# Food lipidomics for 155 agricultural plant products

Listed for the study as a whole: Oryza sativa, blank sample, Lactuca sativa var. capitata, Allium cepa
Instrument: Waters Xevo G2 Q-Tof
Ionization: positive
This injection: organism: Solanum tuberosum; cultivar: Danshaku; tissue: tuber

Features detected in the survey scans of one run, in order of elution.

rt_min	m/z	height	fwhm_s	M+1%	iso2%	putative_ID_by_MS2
5.30	1019.763	1.1e3	2	-	-
5.31	786.592	2.7e3	3	-	-
5.32	1018.746	1.6e3	4	62	22
5.32	391.284	1.4e3	8	22	-
5.33	759.577	1.1e3	4	33	-
5.33	147.933	1.1e3	8	-	-
5.34	1023.714	9.0e2	3	64	-
5.34	894.711	1.4e3	4	-	-
5.34	840.665	9.0e2	4	-	-
5.36	852.668	1.3e4	4	58	20
5.36	857.623	2.5e3	4	69	-
5.40	552.496	8.4e2	2	-	-
5.41	840.646	1.5e3	4	-	-
5.41	759.565	9.7e2	6	38	-
5.41	802.651	1.2e3	4	-	-
5.42	827.685	1.1e3	3	-	-
5.43	828.654	1.4e3	2	-	-
5.44	826.669	1.7e3	2	54	-
5.44	169.136	8.6e2	7	-	-
5.44	815.643	1.2e3	5	63	-
5.44	149.932	1.6e3	5	-	-
5.45	814.633	2.0e3	5	-	-
5.45	147.933	1.1e3	5	-	-
5.47	782.549	1.2e3	2	-	-
5.47	828.665	9.9e2	2	-	-
5.50	170.132	9.0e2	2	-	-
5.51	858.705	1.5e3	3	57	14
5.51	190.960	8.4e2	7	-	-
5.52	828.652	1.3e3	5	-	-
5.52	812.611	1.2e3	4	67	-
5.52	840.673	9.4e2	2	-	-
5.55	800.617	4.4e3	6	-	-
5.55	639.573	1.6e3	3	-	-
5.55	680.622	1.1e3	3	-	-
5.56	852.667	1.7e3	3	-	-
5.56	1032.772	1.3e3	3	-	-
5.56	812.621	1.0e3	2	-	-
5.56	638.574	3.5e3	6	39	-
5.56	1037.722	1.2e3	2	78	-
5.56	756.554	1.1e3	6	-	-
5.56	170.130	8.6e2	9	-	-
5.57	149.930	1.0e3	5	-	-
5.57	391.285	1.1e3	13	-	-
5.59	801.624	1.9e3	2	56	-
5.59	786.601	9.7e2	10	-	-
5.62	594.617	1.3e3	3	-	-
5.64	593.599	3.1e3	4	-	-
5.64	828.665	1.9e3	5	57	-
5.65	816.675	2.8e3	5	-	-
5.65	395.370	2.7e3	4	-	-
5.65	854.691	6.0e4	5	57	17	C53H92NO7+
5.65	828.676	1.8e3	4	-	-
5.65	896.739	1.7e3	5	-	-
5.65	817.668	1.3e3	3	-	-
5.66	859.649	3.9e3	7	52	-
5.67	842.672	4.8e3	7	-	-
5.67	652.627	1.4e3	4	38	-
5.68	682.639	2.3e3	3	-	-
5.69	758.580	1.5e3	5	-	-
5.69	844.672	9.7e2	4	-	-
5.69	683.651	8.6e2	5	-	-
5.70	842.669	4.9e3	15	-	-
5.73	1071.792	1.5e3	4	-	-
5.73	827.643	1.2e3	1	-	-
5.73	843.668	2.9e3	7	-	-
5.73	1070.794	2.7e3	5	47	-
5.74	188.959	1.0e3	5	-	-
5.74	786.616	8.5e2	4	-	-
5.74	873.729	1.1e3	4	-	-
5.75	826.633	1.4e3	5	-	-
5.75	190.956	8.7e2	1	-	-
5.76	391.284	1.2e3	8	-	-
5.76	843.674	3.0e3	9	-	-
5.76	149.932	9.0e2	2	-	-
5.78	826.644	1.4e3	4	-	-
5.78	814.636	5.1e3	8	47	-
5.79	1046.780	3.1e3	5	60	-
5.79	815.635	2.7e3	7	-	-
5.79	1051.737	2.2e3	5	70	-
5.79	147.932	8.9e2	6	-	-
5.80	1052.754	1.2e3	2	-	-
5.81	843.671	2.4e3	4	-	-
5.81	859.642	1.0e3	2	45	-
5.82	816.641	1.5e3	2	-	-
5.83	854.688	6.2e3	5	57	-
5.83	786.602	1.1e3	6	17	-
5.83	170.126	9.2e2	4	-	-
5.84	836.646	2.4e3	7	-	-
5.84	844.696	1.8e3	6	-	-
5.84	758.567	1.2e3	15	-	-
5.86	804.676	2.5e3	5	51	-
5.86	872.733	2.2e3	7	57	-
5.86	844.684	1.6e3	5	-	-
5.86	714.514	1.1e3	4	-	-
5.87	830.690	1.0e5	5	56	18	C51H88O7 [M+NH4]+
5.87	395.368	1.2e4	5	31	-
5.87	401.290	5.7e3	5	29	-
5.87	391.285	1.3e3	23	-	-
5.87	845.713	1.0e3	7	28	-
5.89	851.620	8.7e2	6	48	-
5.90	835.647	4.0e3	8	-	-
5.90	519.296	1.4e3	7	21	-
5.92	666.643	3.4e3	6	54	20
5.96	856.701	2.4e4	6	62	17	C53H94NO7+
5.96	1046.793	3.8e3	5	63	-
5.96	397.381	1.2e3	6	-	-
5.97	861.658	2.2e3	5	57	12
5.97	898.745	9.7e2	6	48	-
5.99	1072.810	4.2e3	5	83	35
6.01	391.271	9.8e2	4	-	-
6.02	859.708	1.1e3	6	-	-
6.02	1048.806	8.5e2	9	32	-
6.03	828.651	7.0e3	5	43	-
6.04	830.689	2.2e4	5	54	-	C51H92NO7+
6.04	829.638	1.5e3	5	-	-
6.04	698.260	9.9e2	5	58	-
6.05	829.650	3.5e3	4	-	-
6.05	856.680	3.1e3	4	-	-
6.05	395.367	2.4e3	5	31	-
6.06	401.291	1.2e3	4	29	-
6.06	391.291	9.6e2	5	-	-
6.08	835.646	2.7e3	7	74	-
6.11	844.707	1.9e3	6	79	-
6.11	668.666	8.9e2	3	-	-
6.12	856.687	3.1e3	4	-	-
6.12	758.569	1.4e3	8	-	-
6.15	875.764	1.0e3	4	34	-
6.16	837.661	4.2e3	6	59	20
6.16	844.695	9.5e2	3	-	-
6.17	832.704	5.2e4	6	57	18	Sitoindoside I, C51H90O7 [M+NH4]+
6.17	397.382	7.4e3	6	34	8
6.17	401.290	3.0e3	5	29	-
6.18	874.755	1.8e3	6	74	19
6.18	680.659	1.6e3	3	37	-
6.18	846.723	1.4e3	7	41	-
6.19	871.712	1.1e3	2	49	-
6.20	860.742	1.5e3	5	-	-
6.21	910.757	9.5e2	3	39	-
6.22	1048.806	9.5e3	5	63	21
6.23	1053.772	1.1e3	3	-	-
6.24	858.729	1.1e3	4	-	-
6.26	1074.825	8.7e2	2	-	-
6.27	870.698	3.5e3	14	-	-
6.27	858.717	1.6e3	3	-	-	C53H96NO7+
6.28	871.699	2.0e3	13	-	-
6.28	391.283	1.8e3	5	-	-
6.29	842.668	2.1e3	7	55	-
6.30	170.129	8.9e2	10	-	-
6.31	188.957	1.1e3	4	-	-
6.33	690.518	8.7e2	3	-	-
6.33	928.773	8.4e2	3	-	-
6.34	863.677	3.3e3	7	61	-
6.34	391.283	1.4e3	4	-	-
6.35	858.720	2.0e4	5	51	18	C53H96NO7+
6.35	395.369	2.2e3	5	32	13
6.35	872.718	9.1e2	6	-	-
6.40	1024.804	1.4e3	5	57	-
6.41	864.687	1.1e3	1	-	-
6.42	169.133	9.0e2	5	-	-
6.43	871.689	1.1e3	3	-	-
6.44	782.555	9.0e2	3	-	-
6.46	391.280	1.1e3	1	-	-
6.48	190.957	1.1e3	4	-	-
6.49	870.685	1.4e3	3	-	-
6.49	871.705	9.8e2	4	-	-
6.51	858.715	4.3e3	4	54	15
6.51	870.695	1.5e3	3	-	-
6.51	863.663	9.7e2	2	-	-
6.52	1463.967	9.5e2	3	50	-
6.52	863.679	1.1e3	1	-	-
6.53	188.960	8.7e2	9	-	-
6.54	772.270	1.4e3	1	-	-
6.54	391.284	1.3e3	6	-	-
6.54	884.712	8.6e2	5	-	-
6.59	870.692	1.0e3	5	-	-
6.59	190.960	8.4e2	9	-	-
6.60	169.135	9.3e2	16	-	-
6.61	865.695	1.7e3	2	-	-
6.61	884.721	1.2e3	3	62	22
6.61	1076.830	1.3e3	4	-	-
6.61	714.504	9.5e2	2	-	-
6.62	397.380	1.5e3	2	19	-
6.62	865.686	2.9e3	5	73	-
6.63	391.282	1.1e3	2	-	-
6.64	860.732	1.1e4	5	52	18
6.64	397.385	1.4e3	4	-	-
6.66	870.684	8.4e2	2	-	-
6.67	866.688	1.4e3	2	-	-
6.67	865.713	1.0e3	2	-	-
6.67	147.933	9.1e2	8	-	-
6.69	391.285	1.4e3	17	-	-
6.69	190.958	9.4e2	7	-	-
6.75	1466.000	9.0e2	6	-	-
6.78	1465.007	8.7e2	4	-	-
6.78	169.134	8.9e2	7	-	-
6.80	888.755	1.7e3	5	-	-
6.80	395.369	9.4e2	3	-	-
6.81	886.748	7.8e3	5	-	-
6.81	891.704	2.2e3	5	72	-
6.82	170.130	1.1e3	19	-	-
